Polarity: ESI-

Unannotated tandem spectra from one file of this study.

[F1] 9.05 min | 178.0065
ProductMz	89.0244	171.0199	171.1026	171.1390
norm. int.	750	1000	13	51

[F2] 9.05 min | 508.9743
ProductMz	273.0721	335.0346	343.0077	353.0458	359.0029	386.9977	412.8243
norm. int.	44	1000	34	87	31	67	70

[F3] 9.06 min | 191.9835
ProductMz	120.0698	138.0935	165.0891	183.1127
norm. int.	16	1000	61	189

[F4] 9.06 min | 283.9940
ProductMz	163.0400	180.0666	202.0485	220.0590	262.0688
norm. int.	26	1000	468	47	17

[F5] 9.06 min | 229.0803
ProductMz	131.0826	145.0982	197.9918	213.0153	213.0858	213.1859
norm. int.	1000	37	242	250	26	21

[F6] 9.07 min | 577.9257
ProductMz	169.1234	177.1650	178.1687	187.1337	221.1545	222.1577	223.1704	224.1737	231.9906	245.1518	246.1559	256.9027	258.0064	263.2382	264.2411	280.2360	282.2513	298.2468	304.0120	308.2308	318.1767	388.3668	406.3771	424.3879	432.3558	450.3670	468.3181	468.3770
norm. int.	11	13	24	24	36	38	98	107	11	28	12	68	24	44	65	27	12	13	14	27	11	14	162	125	36	1000	630	742

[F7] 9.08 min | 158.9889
ProductMz	97.0658	111.0814	154.9474	155.0714	155.9469
norm. int.	133	13	1000	75	37

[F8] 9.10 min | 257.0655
ProductMz	141.0170	142.0201	153.1043	168.9117	179.0559	180.0593	240.0043	240.0412
norm. int.	472	1000	57	63	86	588	312	512

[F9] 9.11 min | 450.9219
ProductMz	246.0766	247.0802	249.0961	261.0957	263.0749	283.2641	289.0910	301.0909	314.8726	335.2948	361.2745	378.8641	379.1227	379.2148	379.2477	379.2854	379.3570
norm. int.	36	1000	62	281	41	109	72	15	13	34	35	13	48	99	40	201	11

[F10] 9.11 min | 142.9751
ProductMz	93.0345	94.0378	137.0244	138.0278
norm. int.	1000	36	298	13

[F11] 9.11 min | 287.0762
ProductMz	99.0562	116.0505	119.0536	131.9757	133.9914	143.0460	152.0020	168.0453	203.0825	205.0882	225.0644	245.0383	263.0376	263.0489	263.1060	280.9258
norm. int.	10	22	20	38	308	92	52	37	1000	24	97	132	331	481	37	35

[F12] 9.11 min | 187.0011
ProductMz	132.0455	134.0611	178.0509
norm. int.	12	1000	998

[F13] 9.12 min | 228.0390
ProductMz	78.9589	86.9699	87.0087	99.0062	108.9905	127.0012	151.0013	152.9806	170.9911	182.2109	197.9918	213.0152	213.1493	213.1857
norm. int.	48	49	1000	42	40	451	122	14	18	11	922	252	14	47

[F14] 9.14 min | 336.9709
ProductMz	140.0256	141.0169	142.0202
norm. int.	10	1000	1000

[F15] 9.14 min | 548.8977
ProductMz	156.9908	157.9942	158.9890	160.9931
norm. int.	1000	35	845	26

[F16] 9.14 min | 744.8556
ProductMz	297.2430	475.4147	501.3943	519.4045
norm. int.	14	13	106	1000

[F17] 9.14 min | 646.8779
ProductMz	88.0404	157.0981	159.1138	185.0934	187.0723	201.0880	203.1035	247.0933	273.0726	291.0833	292.0867	611.0165
norm. int.	27	22	92	17	15	34	31	48	158	1000	54	10

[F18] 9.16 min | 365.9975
ProductMz	88.0403	125.0177	127.1717	130.0620	135.0649	169.1687	241.1058	326.1873
norm. int.	1000	37	18	435	20	20	19	31

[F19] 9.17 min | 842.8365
ProductMz	127.0012	141.0168	209.0042	223.0198	291.0071	305.0226
norm. int.	756	1000	184	171	107	47

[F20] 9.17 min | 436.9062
ProductMz	117.0556	200.0563	243.0619
norm. int.	1000	17	83

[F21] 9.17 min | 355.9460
ProductMz	145.0982	154.9473	172.9578	238.8914	318.8578
norm. int.	1000	108	402	12	10

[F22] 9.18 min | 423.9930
ProductMz	146.0458	221.0272	236.9864	254.9070	263.0015	265.0170	266.9963	290.9968	294.9920	309.0069	325.0019	334.9865	352.8574	352.9971	353.2001	370.8691
norm. int.	28	12	13	23	765	49	26	14	14	33	48	267	45	483	14	1000

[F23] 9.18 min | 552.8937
ProductMz	96.9600	455.2472
norm. int.	170	1000

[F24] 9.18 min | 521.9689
ProductMz	82.0116	110.0459	115.9698	126.9050	169.2026	173.8719	216.0897	245.0115	254.8667	261.0960	262.0995	320.8561	341.8462	375.9650	404.3007
norm. int.	26	27	27	1000	27	24	32	29	34	592	834	27	25	25	28

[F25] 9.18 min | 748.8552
ProductMz	129.0554	421.3323	459.4194	503.4095	521.4199
norm. int.	10	11	14	90	1000

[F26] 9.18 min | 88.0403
ProductMz	85.1804
norm. int.	1000

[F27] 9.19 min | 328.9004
ProductMz	79.9573	83.0138	101.0243	113.0244	124.0073	131.0348	149.0455	187.9998	206.0105	230.0103	277.8763	295.8872	296.0422
norm. int.	11	14	18	14	1000	24	459	24	32	133	148	61	86

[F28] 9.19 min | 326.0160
ProductMz	75.0087	88.0403	89.0437	90.0445	157.0982	158.1014	159.1138	160.1171	161.1184	162.1214	186.0966	188.0759	188.1008	190.0800	201.0880	202.0916	203.0932	204.0961	204.1073	206.1115	216.0711	218.0753	232.0905	248.0970	250.1015	274.0762	276.0806	294.0912
norm. int.	14	64	28	19	23	50	84	189	27	63	19	17	14	13	14	61	18	65	32	36	15	22	21	24	93	51	417	1000

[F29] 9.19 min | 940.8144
ProductMz	113.0244	187.0418	205.0520	247.0626	277.0732	307.0841	366.1081	367.1055
norm. int.	13	10	16	23	12	31	17	1000

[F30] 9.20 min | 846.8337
ProductMz	315.2536	475.4145	519.4042	537.2849	537.4149
norm. int.	10	11	104	15	1000

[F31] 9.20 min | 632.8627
ProductMz	241.1809	267.1960	283.2639	429.3733	447.3839	473.3633	491.3734
norm. int.	21	11	11	22	82	106	1000

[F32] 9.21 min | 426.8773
ProductMz	75.0127	77.0285	108.0423	141.0169	190.0454
norm. int.	10	18	1000	18	97

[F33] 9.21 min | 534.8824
ProductMz	219.0387	236.0652	248.0647	250.0803	276.0600	294.0705	318.0198	326.0429	328.0585	360.0307	372.8655	447.0623
norm. int.	18	149	13	14	190	239	16	1000	366	35	13	331

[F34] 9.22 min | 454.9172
ProductMz	215.0858	246.0757	260.0917	380.1366	380.1986
norm. int.	18	31	1000	35	23

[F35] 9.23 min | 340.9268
ProductMz	75.0087	135.0299	192.9885
norm. int.	26	1000	21

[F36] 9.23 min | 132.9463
ProductMz	129.0584	130.0661	130.0872	131.0693
norm. int.	79	1000	53	30

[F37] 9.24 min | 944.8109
ProductMz	141.0170	223.0200
norm. int.	1000	25

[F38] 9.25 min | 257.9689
ProductMz	76.0028	86.0247	117.9968	120.0124	121.0158	122.0083	153.9803	241.0258	241.2173
norm. int.	476	190	39	1000	28	911	203	14	21

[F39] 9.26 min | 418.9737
ProductMz	156.9908
norm. int.	1000

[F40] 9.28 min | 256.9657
ProductMz	80.9651	86.9909	87.0086	96.9599	99.0086	115.0400	123.0092	125.0244	129.0017	131.0171	156.9963	157.0869	159.0120	160.0157	175.0069	177.1647	181.1596	195.1389	195.1753	223.0283	238.9687	239.0552	239.0674	239.0923	239.1185	239.1288	239.1650	239.2014
norm. int.	588	42	48	204	46	21	29	20	15	123	109	21	1000	15	15	43	179	47	55	40	217	37	110	201	38	112	505	31

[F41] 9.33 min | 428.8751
ProductMz	223.0246	238.9831	263.0013	264.9983	267.0139	268.9926	292.9930	296.9881	308.9887	311.0038	326.9991	336.9832	354.9938	372.8662
norm. int.	13	17	15	1000	52	33	19	26	14	57	40	302	560	311

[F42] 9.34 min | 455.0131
ProductMz	111.0198	216.0898	247.0802	249.0959	261.0959	338.0002	381.1383
norm. int.	42	28	33	22	1000	22	37

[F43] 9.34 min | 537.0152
ProductMz	385.3478	403.3582	429.3372	447.1342	447.3477
norm. int.	34	139	135	19	1000

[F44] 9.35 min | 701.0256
ProductMz	96.9600	432.3121	512.2682
norm. int.	99	1000	262

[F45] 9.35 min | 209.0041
ProductMz	93.0344	95.0501	119.0501	123.0449	134.0372	135.0450	136.0529	149.0607	150.0195	151.0401	151.0764	165.0430	176.9291	177.0556	181.0016	194.9058	194.9401	195.0444	195.0661	195.1024	195.1388	196.0249
norm. int.	58	29	64	15	30	119	267	104	15	36	165	11	60	134	123	85	14	199	1000	83	50	141

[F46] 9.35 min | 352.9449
ProductMz	126.9051	148.0285	174.0074	200.0231	202.0390	214.9140	216.0544	217.0495	223.0393	225.0544	229.0499	232.9245	241.0679	243.0648	245.0811	253.0486	254.9064	257.0440	269.0436	271.0503	271.0632	278.8733	287.0546	289.0622	297.0391	314.8732	315.0512	332.8840
norm. int.	34	18	58	43	21	124	53	87	28	24	71	648	28	404	18	38	491	33	491	32	38	89	152	22	139	1000	133	92

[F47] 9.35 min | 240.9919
ProductMz	115.0311	126.9176	139.0399	168.0371	177.1478	220.9928	221.0607	221.1198	221.1545	228.9446
norm. int.	16	15	19	13	51	14	14	14	1000	13

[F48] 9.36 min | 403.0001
ProductMz	135.0299	191.0560	273.0589	292.8917	330.8473	331.0646	349.0753
norm. int.	468	1000	31	10	19	13	483

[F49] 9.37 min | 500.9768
ProductMz	131.0825	150.0280	173.1042	200.0672	232.9244	288.0761	358.3276	370.8684
norm. int.	47	11	251	10	1000	11	12	284

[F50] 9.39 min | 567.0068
ProductMz	75.0087	89.0243	117.0192	135.0299	274.8805	292.8911
norm. int.	103	37	25	1000	346	453

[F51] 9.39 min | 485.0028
ProductMz	93.0345	107.0501	119.0501	163.0401	180.0666	196.0613	218.0224
norm. int.	18	12	18	96	1000	10	220
